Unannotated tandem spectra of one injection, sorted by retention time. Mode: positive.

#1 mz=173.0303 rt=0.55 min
pk 99.0038 11.1
pk 100.1125 5.1
pk 122.0194 66.7
pk 132.0037 37.6
pk 150.0142 100.0

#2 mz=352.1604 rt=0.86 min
pk 86.0970 4.2
pk 104.1074 100.0
pk 132.1020 21.4
pk 352.1601 73.5

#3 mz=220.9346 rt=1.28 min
pk 90.9772 100.0
pk 161.0962 10.1
pk 165.0545 5.7
pk 179.1061 4.8

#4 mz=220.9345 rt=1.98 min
pk 90.9772 100.0
pk 161.0959 10.6
pk 165.0547 6.3
pk 179.1061 5.9

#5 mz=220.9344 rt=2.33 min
pk 90.9772 100.0
pk 161.0959 11.0
pk 165.0548 8.1
pk 179.1061 8.1

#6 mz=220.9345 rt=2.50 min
pk 90.9771 100.0
pk 161.0959 11.5
pk 165.0546 7.9
pk 179.1064 9.1

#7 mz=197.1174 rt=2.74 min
pk 95.0860 33.6
pk 107.0860 14.3
pk 109.0651 23.6
pk 109.1014 16.6
pk 119.0858 31.7
pk 123.0807 42.7
pk 137.0599 22.3
pk 137.0961 57.4
pk 139.0366 31.4
pk 139.0753 100.0
pk 151.0753 29.5
pk 161.0961 50.6
pk 179.1066 59.8
pk 197.1161 57.0

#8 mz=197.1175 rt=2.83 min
pk 95.0860 51.3
pk 107.0858 20.6
pk 109.0651 38.0
pk 109.1016 20.0
pk 119.0858 39.3
pk 123.0806 52.6
pk 137.0599 24.1
pk 137.0961 99.6
pk 139.0367 33.1
pk 139.0753 85.5
pk 151.0755 41.4
pk 161.0961 66.4
pk 179.1066 100.0
pk 197.1160 68.6

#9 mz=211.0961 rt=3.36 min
pk 107.0859 43.9
pk 109.0651 95.5
pk 109.1016 34.7
pk 111.0808 32.9
pk 123.0807 87.2
pk 123.1171 31.6
pk 151.0754 100.0
pk 151.1118 47.6
pk 153.0546 60.4
pk 153.0909 49.0
pk 165.0910 44.5
pk 165.1274 31.4
pk 193.0856 28.9
pk 211.0948 51.7

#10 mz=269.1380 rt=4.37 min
pk 109.0651 36.1
pk 123.0807 64.1
pk 149.0961 35.9
pk 151.0755 42.9
pk 167.1067 100.0
pk 191.1066 37.6
pk 193.0860 40.0
pk 207.0997 37.5
pk 209.1172 80.3
pk 223.0963 44.7
pk 233.1170 35.1
pk 251.0915 53.9
pk 251.1279 43.8
pk 269.1369 95.8

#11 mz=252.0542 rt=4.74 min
pk 117.0912 5.6
pk 118.0944 4.0
pk 123.0807 4.2
pk 165.0916 4.4
pk 185.0488 4.8
pk 193.0835 10.7
pk 194.0872 38.9
pk 203.0589 13.1
pk 221.0690 6.6
pk 229.0384 49.1
pk 234.1185 4.3
pk 247.0489 100.0

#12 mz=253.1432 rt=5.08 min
pk 109.0651 23.8
pk 111.0808 28.5
pk 123.0807 55.9
pk 125.0599 24.2
pk 133.1012 21.2
pk 135.0805 49.9
pk 137.0598 25.8
pk 153.0910 29.9
pk 175.1118 49.6
pk 177.0910 43.5
pk 193.1223 32.3
pk 195.1015 58.1
pk 235.1325 39.5
pk 253.1413 100.0

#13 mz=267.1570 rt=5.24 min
pk 97.0653 6.5
pk 109.0652 6.1
pk 113.0600 19.7
pk 121.1013 5.5
pk 123.0807 8.1
pk 133.1013 10.4
pk 139.0741 8.0
pk 161.1325 9.1
pk 193.0837 7.3
pk 207.1003 5.4
pk 207.1378 6.2
pk 209.1171 7.2
pk 249.1479 5.9
pk 267.1570 100.0

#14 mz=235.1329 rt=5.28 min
pk 101.0602 78.2
pk 107.0860 25.0
pk 123.0806 22.4
pk 133.1012 25.1
pk 135.0804 22.0
pk 147.1167 18.9
pk 161.0958 18.8
pk 175.1118 53.5
pk 177.0909 46.1
pk 179.0704 56.6
pk 189.1272 19.1
pk 193.1223 37.1
pk 217.1221 32.6
pk 235.1314 100.0

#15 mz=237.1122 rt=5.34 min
pk 109.0651 11.1
pk 111.0444 13.3
pk 119.0858 11.1
pk 123.0807 21.6
pk 137.0962 53.6
pk 139.0754 10.8
pk 159.1167 16.9
pk 161.0962 10.2
pk 177.0908 11.6
pk 177.1273 14.4
pk 179.0716 9.5
pk 179.1065 100.0
pk 219.1377 9.5
pk 237.1105 81.1

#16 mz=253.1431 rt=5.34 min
pk 107.0859 17.1
pk 111.0808 56.1
pk 123.0806 48.8
pk 125.0598 16.2
pk 135.0805 37.4
pk 137.0597 51.1
pk 151.1117 17.3
pk 153.0910 88.4
pk 175.1117 37.0
pk 177.0910 27.0
pk 193.1223 28.8
pk 195.1015 100.0
pk 235.1325 24.1
pk 253.1414 83.3

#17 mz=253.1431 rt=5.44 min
pk 97.0653 10.8
pk 111.0808 22.8
pk 123.0807 27.3
pk 125.0600 27.1
pk 135.0805 17.2
pk 137.0598 20.3
pk 151.1119 10.0
pk 153.0910 36.4
pk 175.1118 20.2
pk 177.0911 13.4
pk 193.1225 17.0
pk 195.1012 57.7
pk 235.1327 26.7
pk 253.1414 100.0

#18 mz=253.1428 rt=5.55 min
pk 107.0858 10.3
pk 111.0808 17.6
pk 123.0806 39.5
pk 125.0598 13.1
pk 135.0805 15.8
pk 137.0597 14.7
pk 151.1117 10.1
pk 153.0909 23.9
pk 175.1117 20.1
pk 177.0910 13.5
pk 193.1224 17.3
pk 195.1012 42.7
pk 235.1324 17.7
pk 253.1412 100.0

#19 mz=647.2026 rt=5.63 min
pk 231.0603 100.0
pk 271.0528 56.4
pk 439.1316 69.8

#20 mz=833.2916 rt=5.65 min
pk 231.0604 100.0
pk 271.0529 67.3
pk 439.1318 97.1
pk 479.1249 4.2
pk 647.1977 5.6

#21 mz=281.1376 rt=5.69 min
pk 109.0651 22.6
pk 111.0446 11.9
pk 123.0807 21.8
pk 137.0599 8.6
pk 151.0754 23.7
pk 175.1119 12.6
pk 183.0633 8.7
pk 193.1220 11.8
pk 221.1167 15.4
pk 223.1308 19.2
pk 235.1326 14.7
pk 245.1177 9.0
pk 263.1271 28.6
pk 281.1364 100.0

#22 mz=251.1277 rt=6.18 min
pk 111.0442 13.1
pk 121.1013 18.7
pk 123.0806 34.6
pk 149.0963 14.8
pk 163.1115 14.7
pk 167.1067 23.3
pk 173.1326 17.0
pk 175.1117 14.4
pk 191.1061 17.6
pk 191.1426 13.7
pk 193.1216 15.4
pk 233.1172 14.9
pk 233.1527 14.0
pk 251.1260 100.0

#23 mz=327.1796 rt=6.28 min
pk 97.0653 100.0
pk 109.0653 33.3
pk 111.0809 34.2
pk 121.1017 21.9
pk 123.0807 79.5
pk 139.0759 22.6
pk 149.0960 23.9
pk 153.0910 26.3
pk 189.1273 22.7
pk 207.1010 23.4
pk 235.0962 25.0
pk 267.1580 21.3
pk 309.1696 23.6
pk 327.1774 83.6

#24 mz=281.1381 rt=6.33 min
pk 109.0652 46.9
pk 111.0444 38.4
pk 123.0807 86.0
pk 135.0804 16.6
pk 151.0752 27.3
pk 175.1116 24.3
pk 203.1067 21.6
pk 207.1360 17.3
pk 221.1170 21.5
pk 223.0962 25.0
pk 223.1314 17.2
pk 263.1279 18.3
pk 263.1625 20.8
pk 281.1366 100.0

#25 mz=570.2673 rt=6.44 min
pk 86.0970 14.8
pk 125.0000 5.7
pk 184.0733 100.0
pk 570.2670 10.7

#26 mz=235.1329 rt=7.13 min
pk 107.0859 17.5
pk 109.0650 23.1
pk 119.0856 21.0
pk 123.0808 25.5
pk 133.1013 30.4
pk 135.0804 22.2
pk 137.0600 25.6
pk 151.1120 18.8
pk 157.1013 20.5
pk 175.1118 64.3
pk 177.0911 47.1
pk 193.1224 27.5
pk 217.1226 27.7
pk 235.1314 100.0

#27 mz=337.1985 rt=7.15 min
pk 123.0419 4.1
pk 123.0806 3.7
pk 163.0725 4.0
pk 181.0836 5.1
pk 203.1045 4.1
pk 221.1148 13.3
pk 255.0902 3.9
pk 261.1459 7.6
pk 273.1010 13.0
pk 279.1564 34.1
pk 291.1114 9.4
pk 319.1526 2.3
pk 319.1888 7.7
pk 337.1989 100.0

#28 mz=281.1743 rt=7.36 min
pk 82.9456 10.9
pk 97.0652 11.5
pk 107.0858 10.0
pk 109.0652 10.3
pk 109.1014 11.4
pk 121.1015 8.9
pk 123.0807 65.6
pk 133.1011 8.7
pk 137.0961 9.4
pk 193.1225 16.0
pk 205.1219 7.8
pk 221.1521 9.6
pk 263.1643 16.4
pk 281.1732 100.0

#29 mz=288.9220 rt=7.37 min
pk 81.0705 4.9
pk 90.9772 80.0
pk 95.0860 6.7
pk 97.0653 6.3
pk 121.1015 4.4
pk 156.0733 4.9
pk 163.1478 4.6
pk 180.1745 10.0
pk 194.1258 7.1
pk 208.1687 4.9
pk 212.1365 6.3
pk 220.9344 30.3
pk 226.1801 100.0
pk 244.1915 5.5

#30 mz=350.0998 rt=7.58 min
pk 81.0704 2.3
pk 95.0857 2.5
pk 97.0654 2.8
pk 97.1018 2.4
pk 99.0445 3.0
pk 99.0807 2.6
pk 109.0652 2.3
pk 109.1017 2.8
pk 111.0809 2.8
pk 123.0809 2.4
pk 137.0958 2.4
pk 145.0863 3.3
pk 189.1119 2.7
pk 350.0999 100.0

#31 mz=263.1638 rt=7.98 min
pk 121.1015 60.2
pk 123.0807 35.6
pk 125.0599 7.6
pk 147.1168 12.1
pk 157.1225 58.3
pk 159.1169 24.3
pk 185.1321 7.3
pk 199.1485 6.9
pk 201.1637 19.7
pk 202.9891 20.7
pk 217.1589 10.1
pk 227.1429 8.3
pk 245.1534 13.6
pk 263.1622 100.0

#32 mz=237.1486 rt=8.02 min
pk 95.0862 14.6
pk 97.0652 11.7
pk 99.0446 23.9
pk 107.0860 11.1
pk 109.1017 10.6
pk 119.0857 11.6
pk 121.1014 20.3
pk 123.0807 71.2
pk 137.0963 32.4
pk 159.1167 19.6
pk 177.1274 17.5
pk 179.1067 100.0
pk 219.1376 13.0
pk 237.1469 83.9

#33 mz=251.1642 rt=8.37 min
pk 83.0861 28.5
pk 95.0860 24.6
pk 109.1016 25.1
pk 111.0444 24.5
pk 121.1015 30.4
pk 123.0443 100.0
pk 123.0807 53.4
pk 187.1116 32.8
pk 191.1432 24.9
pk 205.1225 70.8
pk 209.1174 42.0
pk 233.1174 50.8
pk 233.1534 26.2
pk 251.1628 56.0

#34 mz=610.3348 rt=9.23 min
pk 86.0970 14.7
pk 125.0000 6.5
pk 184.0734 100.0
pk 610.3365 12.1

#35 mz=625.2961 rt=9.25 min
pk 90.9772 11.2
pk 184.0734 10.1
pk 199.0703 5.1
pk 255.1340 4.9
pk 315.1181 48.7
pk 315.1567 34.2
pk 333.1673 21.3
pk 355.1492 100.0

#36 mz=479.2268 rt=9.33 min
pk 109.0653 7.7
pk 123.0810 7.0
pk 201.0550 13.4
pk 215.1069 17.4
pk 233.0813 25.1
pk 243.0642 14.9
pk 257.1171 21.6
pk 275.0912 38.2
pk 285.1082 12.0
pk 289.1432 77.2
pk 293.1024 7.9
pk 299.1288 16.3
pk 317.1383 16.3
pk 331.1540 100.0

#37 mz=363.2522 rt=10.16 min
pk 81.0705 13.9
pk 90.9771 14.6
pk 95.0861 14.0
pk 121.1015 9.2
pk 123.0806 10.2
pk 149.0963 17.6
pk 163.0754 38.4
pk 163.1478 10.3
pk 165.0909 9.6
pk 175.1116 22.2
pk 289.2159 100.0
pk 317.2467 8.7
pk 345.2420 43.2
pk 363.2512 60.5

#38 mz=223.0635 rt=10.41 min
pk 81.0704 14.1
pk 93.0703 14.2
pk 95.0860 20.7
pk 107.0859 17.1
pk 109.1016 20.3
pk 111.0805 13.5
pk 113.0600 12.1
pk 121.1012 22.0
pk 123.0806 22.2
pk 161.0961 13.3
pk 163.1018 14.0
pk 167.0596 21.5
pk 181.1118 17.1
pk 223.0636 100.0

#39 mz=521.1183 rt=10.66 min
pk 95.0859 4.7
pk 121.1013 4.5
pk 123.0806 7.3
pk 223.0636 82.7
pk 225.0428 93.1
pk 227.0223 22.1
pk 281.0506 12.8
pk 283.0296 6.7
pk 299.0616 100.0
pk 344.9763 4.0

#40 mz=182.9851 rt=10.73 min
pk 90.9482 7.3
pk 95.0861 8.9
pk 113.9640 100.0
pk 123.0806 16.9
pk 131.9744 30.6
pk 141.9586 19.1
pk 154.9905 4.4
pk 159.9691 14.2

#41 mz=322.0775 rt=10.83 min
pk 89.0603 6.8
pk 151.0966 5.9
pk 281.0509 12.2
pk 283.0305 15.6
pk 299.0617 100.0

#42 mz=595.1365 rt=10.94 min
pk 91.0579 12.9
pk 223.0639 14.2
pk 225.0429 20.0
pk 227.0216 6.5
pk 281.0511 12.9
pk 283.0307 11.1
pk 285.0094 13.5
pk 297.0835 6.6
pk 299.0616 100.0
pk 355.0703 31.6

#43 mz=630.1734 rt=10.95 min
pk 91.0580 36.3
pk 223.0635 40.7
pk 225.0428 31.2
pk 227.0222 8.8
pk 268.9786 11.4
pk 281.0511 10.8
pk 285.0094 33.5
pk 299.0616 73.6
pk 303.0199 7.9
pk 355.0699 100.0
pk 359.0290 15.5
pk 371.1011 12.2
pk 373.0821 9.2
pk 429.0892 13.7

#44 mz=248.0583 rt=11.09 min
pk 137.0822 9.1
pk 161.0822 15.9
pk 179.0926 10.8
pk 220.1190 4.3
pk 225.0429 100.0
pk 227.0221 27.1

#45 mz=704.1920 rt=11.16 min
pk 91.0579 50.5
pk 167.0553 10.4
pk 223.0636 69.4
pk 225.0430 50.7
pk 227.0220 11.5
pk 268.9793 12.3
pk 281.0503 12.2
pk 285.0093 43.8
pk 299.0615 96.7
pk 355.0698 100.0
pk 359.0286 32.1
pk 371.1017 16.5
pk 373.0798 12.7
pk 429.0894 28.0

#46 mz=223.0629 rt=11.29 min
pk 93.0704 37.3
pk 95.0861 40.0
pk 97.0653 23.8
pk 107.0864 21.0
pk 109.1013 27.6
pk 111.0441 22.2
pk 111.0811 38.9
pk 135.1166 22.6
pk 136.0873 30.5
pk 149.0233 39.6
pk 163.1125 23.0
pk 163.1479 24.1
pk 177.0922 22.7
pk 223.0627 100.0

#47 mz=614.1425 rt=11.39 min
pk 91.0579 100.0
pk 149.0448 38.5
pk 167.0554 41.0
pk 223.0636 51.2
pk 225.0429 43.4
pk 285.0093 14.2
pk 299.0616 62.7
pk 344.9773 33.9
pk 355.0705 12.0
pk 358.0678 14.5
pk 359.0287 50.9
pk 415.0373 36.9
pk 418.9946 41.8
pk 475.0032 21.3

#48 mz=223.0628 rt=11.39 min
pk 91.0574 5.6
pk 95.0856 3.8
pk 105.0699 3.7
pk 107.0857 6.1
pk 112.0871 4.4
pk 121.1013 4.1
pk 123.0656 3.7
pk 123.0797 4.5
pk 151.1666 4.1
pk 163.0979 3.7
pk 163.1114 4.0
pk 207.0321 6.5
pk 209.0117 12.7
pk 223.0634 100.0

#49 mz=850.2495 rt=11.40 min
pk 91.0580 66.1
pk 167.0557 17.2
pk 223.0639 27.4
pk 225.0435 22.3
pk 268.9793 20.5
pk 281.0528 15.8
pk 285.0089 61.6
pk 299.0614 69.2
pk 303.0210 11.7
pk 355.0697 100.0
pk 359.0289 62.0
pk 371.1022 22.2
pk 373.0795 13.6
pk 429.0892 11.2

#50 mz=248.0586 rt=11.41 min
pk 95.0610 5.4
pk 137.0822 31.1
pk 161.0821 52.1
pk 165.0772 5.5
pk 179.0927 34.8
pk 207.0875 5.2
pk 220.1192 13.4
pk 225.0429 100.0
pk 227.0221 24.4

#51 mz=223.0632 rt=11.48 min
pk 93.0704 20.0
pk 107.0857 15.3
pk 109.1019 12.0
pk 110.8717 9.8
pk 111.0807 10.9
pk 121.1014 19.8
pk 123.0802 10.9
pk 124.0868 10.3
pk 125.0963 11.1
pk 149.0235 15.6
pk 164.0822 13.2
pk 177.1134 10.1
pk 177.1276 10.7
pk 223.0634 100.0

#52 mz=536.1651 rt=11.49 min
pk 91.0578 13.5
pk 149.0448 20.7
pk 167.0553 27.4
pk 223.0635 4.5
pk 225.0428 5.7
pk 239.0948 8.0
pk 281.0507 15.1
pk 283.0302 8.4
pk 299.0615 100.0
pk 344.9762 15.8
pk 359.0282 8.1
pk 415.0364 11.7

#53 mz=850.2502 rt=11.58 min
pk 91.0579 77.6
pk 149.0450 12.2
pk 167.0552 29.8
pk 223.0640 23.4
pk 225.0431 27.7
pk 268.9778 16.6
pk 281.0522 10.8
pk 285.0098 70.0
pk 299.0615 78.1
pk 355.0699 100.0
pk 359.0285 60.5
pk 371.1009 17.6
pk 373.0809 10.6
pk 429.0881 20.1

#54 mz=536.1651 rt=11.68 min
pk 91.0579 12.9
pk 149.0448 17.5
pk 167.0554 26.5
pk 223.0635 4.1
pk 225.0428 4.7
pk 239.0948 7.1
pk 281.0508 14.6
pk 283.0303 7.5
pk 299.0616 100.0
pk 344.9763 15.1
pk 359.0284 8.2
pk 415.0365 12.9
pk 503.1079 4.2

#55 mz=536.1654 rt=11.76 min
pk 91.0579 12.8
pk 149.0450 19.3
pk 167.0555 26.7
pk 223.0634 4.3
pk 225.0429 4.1
pk 239.0949 7.5
pk 281.0508 14.0
pk 283.0305 7.0
pk 299.0617 100.0
pk 344.9764 16.2
pk 359.0282 8.3
pk 415.0368 11.4

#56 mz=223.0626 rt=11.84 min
pk 82.0656 13.1
pk 107.0860 16.3
pk 109.8480 14.9
pk 123.0809 18.0
pk 143.8760 16.4
pk 149.0238 19.7
pk 177.1133 29.1
pk 223.0633 100.0

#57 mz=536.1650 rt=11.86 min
pk 91.0578 12.2
pk 149.0448 17.8
pk 167.0555 24.7
pk 223.0632 4.1
pk 225.0423 4.7
pk 239.0950 7.3
pk 281.0509 13.0
pk 283.0299 8.5
pk 299.0616 100.0
pk 344.9765 14.8
pk 359.0277 9.2
pk 415.0366 12.6

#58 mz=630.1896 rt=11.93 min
pk 91.0579 51.4
pk 167.0556 9.8
pk 223.0637 55.0
pk 225.0425 47.7
pk 268.9793 14.5
pk 281.0514 10.6
pk 283.0316 6.6
pk 285.0094 62.2
pk 299.0611 61.9
pk 303.0201 11.8
pk 355.0700 100.0
pk 359.0286 11.5
pk 371.1021 21.3
pk 373.0833 9.8

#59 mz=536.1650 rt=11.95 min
pk 91.0579 13.8
pk 149.0450 17.7
pk 167.0554 25.5
pk 223.0641 4.3
pk 225.0427 4.9
pk 239.0944 7.1
pk 281.0507 14.8
pk 283.0305 7.9
pk 299.0616 100.0
pk 344.9767 17.0
pk 359.0291 8.3
pk 415.0359 11.4
pk 503.1075 4.5

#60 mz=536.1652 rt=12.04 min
pk 91.0578 14.2
pk 149.0448 17.6
pk 167.0553 25.9
pk 223.0639 4.6
pk 225.0424 5.6
pk 239.0946 7.5
pk 281.0508 14.6
pk 283.0301 8.7
pk 299.0615 100.0
pk 344.9765 15.1
pk 359.0282 7.1
pk 415.0367 12.9

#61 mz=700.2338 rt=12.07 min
pk 91.0579 82.9
pk 167.0555 16.6
pk 223.0638 26.1
pk 225.0429 27.0
pk 268.9781 15.6
pk 281.0509 11.5
pk 285.0095 67.5
pk 299.0617 88.0
pk 303.0208 13.7
pk 355.0698 100.0
pk 359.0284 58.7
pk 371.1011 26.2
pk 373.0804 13.8
pk 429.0882 20.1

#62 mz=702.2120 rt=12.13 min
pk 91.0579 83.2
pk 149.0448 13.4
pk 167.0554 22.4
pk 223.0635 42.6
pk 225.0428 34.7
pk 268.9781 16.5
pk 285.0094 60.2
pk 299.0615 74.6
pk 303.0200 12.0
pk 355.0699 100.0
pk 359.0283 66.4
pk 371.1011 28.9
pk 373.0788 13.6
pk 429.0887 31.8

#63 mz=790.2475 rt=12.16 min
pk 91.0579 65.7
pk 149.0452 16.6
pk 167.0555 23.3
pk 223.0641 19.0
pk 225.0428 21.1
pk 237.0792 100.0
pk 268.9785 12.7
pk 281.0518 13.2
pk 285.0096 46.6
pk 299.0615 91.1
pk 355.0698 92.0
pk 359.0284 63.6
pk 371.1011 25.7
pk 429.0888 22.1

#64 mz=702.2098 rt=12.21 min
pk 91.0579 96.2
pk 149.0448 15.6
pk 167.0554 25.8
pk 223.0636 44.6
pk 225.0428 31.4
pk 268.9776 17.4
pk 285.0093 66.3
pk 299.0613 77.4
pk 355.0697 100.0
pk 357.0687 20.9
pk 359.0282 66.8
pk 371.1005 25.6
pk 373.0796 13.4
pk 429.0882 28.2

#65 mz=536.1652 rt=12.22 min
pk 91.0579 14.0
pk 149.0448 17.8
pk 167.0554 26.3
pk 225.0431 5.8
pk 239.0951 7.3
pk 281.0508 14.7
pk 283.0305 8.9
pk 299.0616 100.0
pk 344.9765 14.8
pk 359.0284 8.5
pk 415.0365 12.8

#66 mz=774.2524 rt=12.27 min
pk 91.0578 57.9
pk 112.0874 20.8
pk 149.0445 11.9
pk 167.0556 14.9
pk 223.0631 16.5
pk 225.0429 21.1
pk 268.9780 19.1
pk 285.0096 59.0
pk 299.0618 64.0
pk 303.0204 12.0
pk 355.0699 100.0
pk 359.0282 54.2
pk 371.1026 25.9
pk 429.0885 18.8

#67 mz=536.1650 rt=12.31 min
pk 91.0579 11.4
pk 149.0449 19.1
pk 167.0554 25.5
pk 223.0634 4.6
pk 225.0428 4.8
pk 239.0945 6.1
pk 281.0507 13.3
pk 283.0305 8.3
pk 299.0616 100.0
pk 344.9759 15.2
pk 359.0271 7.3
pk 415.0362 13.4

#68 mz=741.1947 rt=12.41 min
pk 91.0578 31.7
pk 149.0448 19.4
pk 167.0553 31.1
pk 221.0844 4.8
pk 225.0431 11.0
pk 239.0952 16.2
pk 281.0513 10.8
pk 283.0299 7.4
pk 285.0098 5.4
pk 299.0616 100.0
pk 344.9768 15.4
pk 355.0705 5.9
pk 359.0282 31.8
pk 415.0368 10.2

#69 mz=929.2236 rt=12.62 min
pk 91.0579 100.0
pk 285.0078 29.5
pk 286.0086 27.9
pk 287.0070 36.2
pk 299.0609 28.5
pk 300.0614 27.6
pk 301.0594 34.5
pk 356.0709 36.9
pk 357.0677 46.7
pk 358.0688 37.0
pk 359.0285 24.6
pk 360.0280 29.3
pk 361.0263 41.1
pk 929.2261 56.7

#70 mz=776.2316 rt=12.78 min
pk 91.0579 81.2
pk 149.0448 19.5
pk 167.0553 23.5
pk 223.0635 34.1
pk 225.0428 31.6
pk 268.9784 17.6
pk 281.0509 14.5
pk 285.0095 72.2
pk 299.0615 100.0
pk 355.0698 96.5
pk 359.0281 66.2
pk 371.1010 25.0
pk 373.0800 12.6
pk 429.0887 19.7

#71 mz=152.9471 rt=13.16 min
pk 88.0048 11.6
pk 88.9529 22.9
pk 89.0026 67.1
pk 98.0078 35.0
pk 100.0146 18.4
pk 101.0120 9.0
pk 111.9687 100.0
pk 112.0183 8.2
pk 113.9640 5.9
pk 117.9598 32.9
pk 129.9791 29.2
pk 130.0169 10.9
pk 135.9702 16.6
pk 140.9755 9.4

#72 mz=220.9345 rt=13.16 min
pk 90.9772 100.0
pk 161.0961 11.3
pk 165.0548 13.3
pk 175.1118 4.5
pk 179.1064 6.9

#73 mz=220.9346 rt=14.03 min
pk 90.9771 100.0
pk 161.0960 10.2
pk 165.0548 6.3
pk 179.1063 7.8

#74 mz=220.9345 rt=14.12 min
pk 90.9771 100.0
pk 161.0960 10.4
pk 165.0548 8.0
pk 179.1065 6.2

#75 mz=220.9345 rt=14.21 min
pk 90.9772 100.0
pk 161.0960 10.6
pk 165.0548 8.1
pk 179.1062 7.4

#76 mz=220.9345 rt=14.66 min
pk 90.9772 100.0
pk 161.0960 10.9
pk 165.0546 7.1
pk 179.1061 6.2

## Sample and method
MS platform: Q Exactive
Run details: run type: blank; method: IODA acquisition, positive mode
Data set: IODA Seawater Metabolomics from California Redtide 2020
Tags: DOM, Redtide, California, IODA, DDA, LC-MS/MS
